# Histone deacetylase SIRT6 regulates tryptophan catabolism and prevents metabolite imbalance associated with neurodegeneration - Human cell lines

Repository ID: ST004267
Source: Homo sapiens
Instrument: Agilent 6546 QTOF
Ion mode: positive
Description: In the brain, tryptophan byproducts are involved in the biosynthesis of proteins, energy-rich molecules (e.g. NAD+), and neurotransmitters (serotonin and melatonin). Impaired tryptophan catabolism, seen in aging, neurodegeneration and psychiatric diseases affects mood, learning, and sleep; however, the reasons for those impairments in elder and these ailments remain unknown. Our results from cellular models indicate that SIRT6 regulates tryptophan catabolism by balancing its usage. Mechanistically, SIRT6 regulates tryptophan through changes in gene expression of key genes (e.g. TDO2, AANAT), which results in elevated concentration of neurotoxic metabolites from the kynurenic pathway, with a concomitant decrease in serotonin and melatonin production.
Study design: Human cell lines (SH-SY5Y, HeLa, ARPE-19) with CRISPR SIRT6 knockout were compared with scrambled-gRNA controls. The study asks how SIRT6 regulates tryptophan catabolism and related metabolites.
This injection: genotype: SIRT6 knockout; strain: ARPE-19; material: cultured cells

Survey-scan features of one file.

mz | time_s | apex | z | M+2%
857.002 | 561 | 1.9e4 | - | -
778.388 | 561 | 1.9e4 | - | -
991.434 | 561 | 1.9e4 | - | -
918.201 | 561 | 1.9e4 | - | -
478.107 | 562 | 1.3e5 | - | -
795.770 | 562 | 2.7e4 | - | -
857.097 | 562 | 2.5e4 | - | -
778.524 | 562 | 2.0e4 | - | -
916.241 | 562 | 2.0e4 | - | -
267.120 | 563 | 3.1e4 | - | -
857.064 | 563 | 2.3e4 | - | -
830.283 | 563 | 2.2e4 | - | -
895.199 | 563 | 2.2e4 | - | -
894.945 | 563 | 1.9e4 | 3 | -
918.132 | 563 | 1.9e4 | 2 | -
885.569 | 563 | 1.9e4 | - | -
805.152 | 563 | 1.9e4 | - | -
205.060 | 564 | 1.1e5 | - | -
852.633 | 564 | 2.5e4 | - | -
942.104 | 564 | 2.3e4 | - | -
830.312 | 564 | 2.1e4 | - | -
873.160 | 564 | 1.9e4 | 2 | -
813.951 | 564 | 1.9e4 | - | -
281.135 | 566 | 2.5e4 | - | -
795.797 | 566 | 2.4e4 | - | -
832.617 | 566 | 2.1e4 | - | -
942.211 | 566 | 1.9e4 | - | -
994.336 | 566 | 1.9e4 | - | -
857.032 | 567 | 2.0e4 | - | -
476.242 | 567 | 1.9e4 | - | -
185.116 | 569 | 1.1e5 | - | -
167.106 | 569 | 5.4e4 | - | -
832.813 | 569 | 2.0e4 | - | -
852.644 | 569 | 2.0e4 | - | -
325.121 | 571 | 6.2e4 | - | -
347.103 | 571 | 6.0e4 | - | -
813.835 | 571 | 2.2e4 | - | -
317.193 | 572 | 1.2e5 | - | -
967.566 | 572 | 2.3e4 | - | -
356.243 | 572 | 2.3e4 | - | -
895.079 | 572 | 2.2e4 | - | -
832.742 | 572 | 2.2e4 | - | -
895.151 | 572 | 2.2e4 | - | -
795.810 | 572 | 2.0e4 | - | -
918.010 | 572 | 2.0e4 | - | -
895.023 | 572 | 1.8e4 | - | -
130.122 | 573 | 1.3e5 | - | -
171.138 | 573 | 1.0e5 | - | -
193.120 | 573 | 8.9e4 | - | -
895.219 | 573 | 2.1e4 | - | -
942.191 | 576 | 2.2e4 | - | -
917.992 | 576 | 2.2e4 | - | -
312.216 | 577 | 3.6e4 | - | -
179.106 | 578 | 8.8e4 | - | -
284.056 | 578 | 5.2e4 | - | -
221.114 | 579 | 2.0e4 | - | -
942.238 | 579 | 1.9e4 | - | -
237.110 | 582 | 4.2e4 | - | -
262.074 | 582 | 3.4e4 | - | -
342.173 | 582 | 3.1e4 | - | -
873.316 | 583 | 2.3e4 | - | -
852.547 | 583 | 2.3e4 | - | -
942.141 | 583 | 1.9e4 | - | -
918.068 | 586 | 1.9e4 | 2 | -
852.522 | 587 | 2.3e4 | - | -
832.694 | 587 | 1.9e4 | - | -
852.477 | 588 | 2.1e4 | - | -
252.157 | 590 | 6.7e4 | - | -
230.175 | 590 | 5.0e4 | - | -
402.285 | 590 | 4.7e4 | - | -
852.583 | 591 | 2.0e4 | 2 | -
307.111 | 595 | 6.0e4 | - | -
202.216 | 595 | 5.4e4 | - | -
358.258 | 596 | 7.0e4 | - | -
329.092 | 596 | 4.4e4 | - | -
566.135 | 598 | 1.4e5 | 1 | -
572.143 | 598 | 8.0e4 | - | -
269.136 | 598 | 5.5e4 | - | -
163.075 | 598 | 5.4e4 | - | -
315.177 | 598 | 5.4e4 | - | -
594.125 | 598 | 3.5e4 | - | -
295.151 | 598 | 2.9e4 | - | -
262.237 | 600 | 7.3e4 | - | -
297.167 | 600 | 3.3e4 | - | -
243.157 | 600 | 2.8e4 | - | -
314.232 | 602 | 7.9e4 | 1 | -
287.183 | 603 | 2.1e4 | - | -
367.132 | 605 | 8.5e4 | - | -
221.114 | 605 | 2.3e4 | - | -
382.258 | 606 | 2.7e4 | - | -
542.252 | 606 | 2.4e4 | - | -
223.141 | 608 | 5.3e4 | - | -
201.159 | 608 | 3.2e4 | - | -
293.095 | 611 | 4.3e4 | - | -
220.067 | 612 | 4.7e4 | - | -
466.200 | 612 | 2.5e4 | - | -
713.167 | 613 | 1.6e5 | - | -
379.069 | 613 | 1.2e5 | 1 | -
207.543 | 613 | 6.4e4 | - | -
735.149 | 613 | 5.9e4 | - | -
216.529 | 613 | 5.8e4 | - | -
474.166 | 613 | 5.6e4 | - | -
456.179 | 613 | 5.3e4 | - | -
437.028 | 613 | 3.1e4 | - | -
217.527 | 613 | 2.7e4 | - | -
228.056 | 613 | 2.5e4 | - | -
255.156 | 615 | 4.4e4 | - | -
311.146 | 615 | 1.9e4 | - | -
169.122 | 616 | 2.3e4 | - | -
191.104 | 617 | 7.3e4 | 1 | -
199.132 | 617 | 2.9e4 | - | -
151.112 | 618 | 1.9e4 | - | -
709.196 | 620 | 4.4e4 | 1 | -
296.146 | 621 | 7.9e4 | - | -
251.125 | 621 | 2.7e4 | - | -
383.251 | 622 | 1.0e5 | - | -
226.180 | 622 | 1.0e5 | - | -
282.146 | 622 | 7.4e4 | 1 | -
193.120 | 622 | 2.0e4 | - | -
663.335 | 623 | 2.2e4 | - | -
125.986 | 623 | 1.9e4 | - | -
263.122 | 626 | 3.6e4 | - | -
471.182 | 626 | 2.9e4 | - | -
384.274 | 627 | 5.2e4 | - | -
252.193 | 632 | 8.9e4 | - | -
230.211 | 632 | 8.8e4 | - | -
246.152 | 632 | 4.8e4 | - | -
164.107 | 632 | 3.3e4 | - | -
190.126 | 633 | 4.6e4 | - | -
285.130 | 635 | 8.4e4 | - | -
251.161 | 636 | 2.1e4 | - | -
185.165 | 638 | 6.1e4 | - | -
916.733 | 638 | 3.5e4 | - | -
173.165 | 640 | 4.6e4 | - | -
689.215 | 641 | 2.6e4 | - | -
327.214 | 641 | 2.1e4 | - | -
707.361 | 641 | 1.9e4 | - | -
235.130 | 642 | 4.5e4 | - | -
522.145 | 642 | 2.8e4 | - | -
410.289 | 642 | 2.6e4 | - | -
281.194 | 642 | 2.3e4 | - | -
258.206 | 642 | 1.9e4 | - | -
484.189 | 643 | 1.5e5 | 1 | -
302.115 | 643 | 7.1e4 | - | -
257.172 | 643 | 3.4e4 | - | -
916.398 | 643 | 2.8e4 | - | -
295.013 | 643 | 2.8e4 | - | -
277.128 | 645 | 4.3e4 | - | -
322.185 | 645 | 3.0e4 | - | -
374.289 | 645 | 2.1e4 | - | -
301.198 | 645 | 2.1e4 | - | -
763.679 | 645 | 2.1e4 | - | -
274.274 | 647 | 1.3e5 | 1 | -
191.164 | 648 | 1.3e5 | - | -
268.190 | 648 | 6.2e4 | - | -
290.172 | 648 | 6.1e4 | - | -
917.067 | 648 | 3.4e4 | - | -
59.049 | 648 | 2.1e4 | - | -
342.263 | 650 | 5.2e4 | 1 | -
230.248 | 650 | 2.8e4 | - | -
457.131 | 651 | 9.7e4 | - | -
386.289 | 651 | 7.8e4 | 1 | -
406.202 | 651 | 3.1e4 | - | -
875.730 | 651 | 3.1e4 | - | -
330.263 | 651 | 2.1e4 | - | -
158.154 | 652 | 1.4e5 | - | -
290.268 | 652 | 1.3e5 | - | -
687.214 | 653 | 3.2e4 | - | -
237.157 | 653 | 2.5e4 | - | -
942.477 | 653 | 2.2e4 | - | -
215.175 | 653 | 2.1e4 | - | -
258.206 | 655 | 3.8e4 | - | -
280.188 | 655 | 3.5e4 | - | -
239.236 | 657 | 2.1e4 | - | -
194.117 | 657 | 2.0e4 | - | -
643.224 | 658 | 5.1e4 | 1 | -
917.402 | 658 | 2.3e4 | - | -
343.295 | 660 | 9.9e4 | 1 | -
365.277 | 660 | 3.3e4 | - | -
302.305 | 662 | 3.4e4 | - | -
346.331 | 662 | 2.8e4 | - | -
151.112 | 662 | 2.2e4 | - | -
83.060 | 662 | 1.9e4 | - | -
261.109 | 663 | 4.1e4 | - | -
255.159 | 663 | 3.0e4 | - | -
257.172 | 665 | 2.7e4 | - | -
313.198 | 665 | 2.0e4 | - | -
669.204 | 666 | 5.5e4 | 1 | -
258.279 | 666 | 4.2e4 | - | -
644.989 | 666 | 2.1e4 | - | -
691.185 | 666 | 1.8e4 | - | -
412.305 | 667 | 5.6e4 | - | -
643.224 | 668 | 2.9e4 | 1 | -
353.229 | 668 | 2.8e4 | - | -
185.153 | 670 | 8.3e4 | 1 | -
230.211 | 670 | 2.3e4 | - | -
167.143 | 670 | 2.3e4 | - | -
233.151 | 670 | 2.2e4 | - | -
388.305 | 671 | 1.3e5 | 1 | -
335.105 | 671 | 4.7e4 | 1 | -
